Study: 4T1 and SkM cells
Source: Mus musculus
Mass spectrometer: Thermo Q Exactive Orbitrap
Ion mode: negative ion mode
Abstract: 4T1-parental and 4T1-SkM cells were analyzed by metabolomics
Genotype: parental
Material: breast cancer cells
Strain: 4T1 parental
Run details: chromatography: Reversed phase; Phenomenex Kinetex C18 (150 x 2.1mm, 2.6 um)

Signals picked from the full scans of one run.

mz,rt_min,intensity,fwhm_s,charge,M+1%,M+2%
253.987,0.34,3.2e3,9,-,-,-
135.066,0.34,3.1e3,5,-,-,-
161.056,0.34,2.4e3,3,-,-,-
116.958,0.35,3.8e3,25,-,-,-
161.011,0.35,3.4e3,14,-,-,-
138.055,0.35,3.2e3,6,-,-,-
242.872,0.35,2.7e3,3,-,-,-
150.066,0.36,1.2e4,5,-,-,-
156.028,0.36,2.0e3,5,-,-,-
91.029,0.37,6.9e4,6,-,-,-
138.018,0.37,4.4e3,16,-,-,-
130.013,0.37,3.9e3,7,-,-,-
155.082,0.37,3.5e3,20,-,-,-
162.030,0.37,3.2e3,27,-,-,-
216.928,0.37,2.9e3,6,-,-,-
92.927,0.38,2.9e3,8,-,-,-
114.006,0.38,2.4e3,10,-,-,-
153.021,0.38,4.1e3,18,-,-,-
109.014,0.38,3.5e3,11,-,-,-
125.054,0.38,2.9e3,6,-,-,-
186.938,0.38,2.4e3,6,-,-,-
153.049,0.38,2.4e3,4,-,-,-
130.013,0.39,4.0e3,9,-,-,-
116.979,0.39,3.6e3,18,-,-,-
111.044,0.39,3.5e3,11,-,-,-
86.006,0.39,3.3e3,17,-,-,-
129.018,0.39,3.3e3,11,-,-,-
112.022,0.39,3.1e3,10,-,-,-
192.077,0.39,2.9e3,3,-,-,-
252.103,0.39,2.3e3,3,-,-,-
153.091,0.39,2.2e3,6,-,-,-
102.026,0.40,3.1e3,15,-,-,-
68.994,0.40,2.1e3,4,-,-,-
145.050,0.41,5.4e3,10,-,-,-
110.974,0.41,2.7e3,6,-,-,-
143.915,0.42,3.5e3,5,-,-,-
187.072,0.42,3.4e3,10,-,-,-
183.138,0.42,3.2e3,18,-,-,-
134.071,0.42,2.7e3,4,-,-,-
185.056,0.42,2.7e3,7,-,-,-
173.046,0.42,2.7e3,8,-,-,-
227.165,0.42,2.6e3,6,-,-,-
101.023,0.43,5.6e4,15,-,-,-
227.041,0.43,3.1e3,8,-,-,-
184.097,0.44,2.5e3,4,-,-,-
121.030,0.44,7.6e3,19,-,-,-
138.909,0.44,3.0e3,11,-,-,-
130.956,0.44,2.4e3,6,-,-,-
138.019,0.45,4.9e3,8,-,-,-
180.925,0.45,3.4e3,8,-,-,-
199.097,0.45,3.4e3,13,-,-,-
154.974,0.45,3.3e3,8,-,-,-
76.957,0.45,3.3e3,7,-,-,-
141.049,0.45,2.5e3,7,-,-,-
90.018,0.46,5.8e4,23,-,-,-
235.170,0.46,3.8e3,27,-,-,-
211.133,0.46,3.5e3,14,-,-,-
163.039,0.46,3.2e3,14,-,-,-
192.077,0.46,2.6e3,5,-,-,-
101.034,0.47,3.6e4,11,-,-,-
234.975,0.48,5.8e3,11,-,-,-
197.118,0.48,3.8e3,12,-,-,-
235.973,0.48,3.6e3,3,-,-,-
185.092,0.48,3.6e3,18,-,-,-
242.873,0.48,3.3e3,4,-,-,-
174.933,0.48,3.0e3,5,-,-,-
208.105,0.48,2.6e3,5,-,-,-
96.976,0.49,1.4e4,7,-,-,-
180.077,0.49,3.8e3,3,-,-,-
144.074,0.49,3.7e3,29,-,-,-
239.871,0.49,2.7e3,4,-,-,-
207.942,0.49,2.5e3,9,-,-,-
174.051,0.49,2.5e3,3,-,-,-
155.065,0.49,2.2e3,4,-,-,-
204.903,0.50,3.0e3,4,-,-,-
299.099,0.50,2.4e3,5,-,-,-
221.958,0.50,3.6e3,7,-,-,-
114.989,0.50,3.4e3,20,-,-,-
220.960,0.50,3.4e3,11,-,-,-
160.061,0.50,3.2e3,9,-,-,-
120.034,0.50,2.7e3,3,-,-,-
138.055,0.50,2.6e3,5,-,-,-
150.066,0.51,1.3e4,8,-,-,-
233.046,0.51,4.1e3,10,-,-,-
118.941,0.51,3.5e3,16,-,-,-
606.075,0.52,1.6e4,2,-,-,-
565.048,0.52,1.5e4,2,-,-,-
402.995,0.52,1.1e4,4,-,-,-
136.961,0.53,3.2e4,2,-,-,-
236.887,0.53,1.1e4,2,-,-,-
178.972,0.54,7.8e4,2,-,-,-
336.887,0.54,4.1e4,2,-,-,-
118.950,0.54,2.0e4,2,-,-,-
428.736,0.54,7.6e3,2,-,-,-
434.864,0.54,3.5e4,2,-,-,-
175.946,0.54,1.8e4,3,-,-,-
247.057,0.54,1.0e4,2,-,-,-
294.872,0.55,4.9e4,2,-,-,-
482.961,0.55,9.4e3,3,-,-,-
194.900,0.56,8.1e4,4,-,-,-
103.002,0.56,7.6e4,2,-,-,-
96.995,0.56,5.5e4,1,-,-,-
178.884,0.56,2.8e4,5,-,-,-
197.807,0.56,2.6e4,2,-,-,-
115.002,0.56,1.7e4,4,-,-,-
300.049,0.56,1.4e4,1,-,-,-
191.019,0.57,9.4e4,5,-,-,-
98.965,0.57,8.9e4,4,-,-,-
728.795,0.57,1.9e4,3,-,-,-
496.863,0.57,3.9e4,3,-,-,-
79.963,0.57,3.2e4,4,-,-,-
138.889,0.57,3.1e4,4,-,-,-
123.979,0.57,2.4e4,2,-,-,-
126.030,0.57,2.3e4,4,-,-,-
212.889,0.57,2.1e4,3,-,-,-
282.962,0.58,7.0e4,4,-,-,-
180.899,0.58,3.8e4,5,-,-,-
827.866,0.58,3.3e4,4,-,-,-
118.013,0.58,3.0e4,3,-,-,-
306.076,0.58,2.6e4,1,-,-,-
197.980,0.58,2.2e4,2,-,-,-
231.016,0.58,1.6e4,3,-,-,-
198.892,0.58,5.5e4,6,-,-,-
172.028,0.58,4.2e4,4,-,-,-
925.843,0.58,3.5e4,3,-,-,-
236.902,0.58,2.6e4,4,-,-,-
194.869,0.58,2.5e4,3,-,-,-
380.940,0.58,2.4e4,3,-,-,-
420.022,0.58,1.7e4,4,-,-,-
88.039,0.58,1.7e4,2,-,-,-
289.033,0.59,6.3e4,6,-,-,-
195.020,0.59,3.5e4,4,-,-,-
120.895,0.59,2.0e4,3,-,-,-
165.006,0.59,3.1e4,4,-,-,-
245.043,0.59,2.2e4,2,-,-,-
387.010,0.60,5.1e4,4,-,-,-
138.030,0.60,4.1e4,3,-,-,-
938.287,0.60,3.3e4,2,-,-,-
123.019,0.60,3.2e4,5,-,-,-
841.310,0.60,2.3e4,3,-,-,-
80.962,0.61,9.7e4,4,-,-,-
140.011,0.61,6.1e4,3,-,-,-
97.975,0.61,3.4e4,2,-,-,-
242.080,0.61,3.0e4,3,-,-,-
273.038,0.61,1.0e5,3,-,-,-
118.898,0.61,8.7e4,3,-,-,-
333.059,0.61,8.6e4,2,-,-,-
414.846,0.61,8.2e4,4,-,-,-
322.044,0.61,5.9e4,2,-,-,-
79.965,0.61,5.3e4,2,-,-,-
522.942,0.61,4.2e4,2,-,-,-
402.011,0.61,2.8e4,6,-,-,-
130.013,0.61,2.0e4,3,-,-,-
141.029,0.62,1.0e5,4,-,-,-
693.344,0.62,7.9e4,2,-,-,-
686.835,0.62,7.4e4,2,-,-,-
131.001,0.62,6.4e4,3,-,-,-
161.011,0.62,5.8e4,4,-,-,-
537.745,0.62,4.9e4,3,-,-,-
99.924,0.62,4.2e4,5,-,-,-
166.974,0.62,3.8e4,4,-,-,-
171.005,0.62,3.7e4,4,-,-,-
793.800,0.62,1.0e5,1,-,-,-
769.920,0.62,6.7e4,1,-,-,-
230.007,0.62,6.1e4,3,-,-,-
140.975,0.62,5.2e4,4,-,-,-
237.988,0.62,3.8e4,4,-,-,-
228.064,0.63,6.9e4,2,-,-,-
342.875,0.64,9.6e4,2,-,-,-
700.535,0.64,9.8e4,1,-,-,-
820.448,0.64,8.7e4,1,-,-,-
760.491,0.65,1.0e5,1,-,-,-
536.688,0.65,1.0e5,2,-,-,-
523.632,0.65,1.0e5,1,-,-,-
168.857,0.65,1.0e5,1,-,-,-
538.685,0.65,1.0e5,1,-,-,-
163.839,0.65,1.0e5,2,-,-,-
650.525,0.65,1.0e5,1,-,-,-
660.545,0.65,9.7e4,1,-,-,-
532.649,0.65,9.5e4,2,-,-,-
165.836,0.65,8.9e4,2,-,-,-
611.568,0.65,8.6e4,1,-,-,-
224.865,0.65,8.2e4,1,-,-,-
404.734,0.65,8.0e4,1,-,-,-
364.809,0.66,9.7e4,2,-,-,-
488.776,0.66,9.7e4,1,-,-,-
604.695,0.66,9.2e4,1,-,-,-
176.909,0.66,8.6e4,2,-,-,-
550.638,0.66,7.5e4,2,-,-,-
548.783,0.67,1.0e5,2,-,-,-
564.796,0.67,1.0e5,1,-,-,-
608.739,0.67,9.9e4,1,-,-,-
179.055,0.67,9.8e4,2,-,-,-
312.865,0.67,9.6e4,2,-,-,-
552.774,0.67,9.0e4,1,-,-,-
538.754,0.67,8.6e4,1,-,-,-
225.061,0.67,8.4e4,2,-,-,-
314.862,0.67,7.8e4,1,-,-,-
622.755,0.67,7.6e4,1,-,-,-
620.760,0.67,7.1e4,1,-,-,-
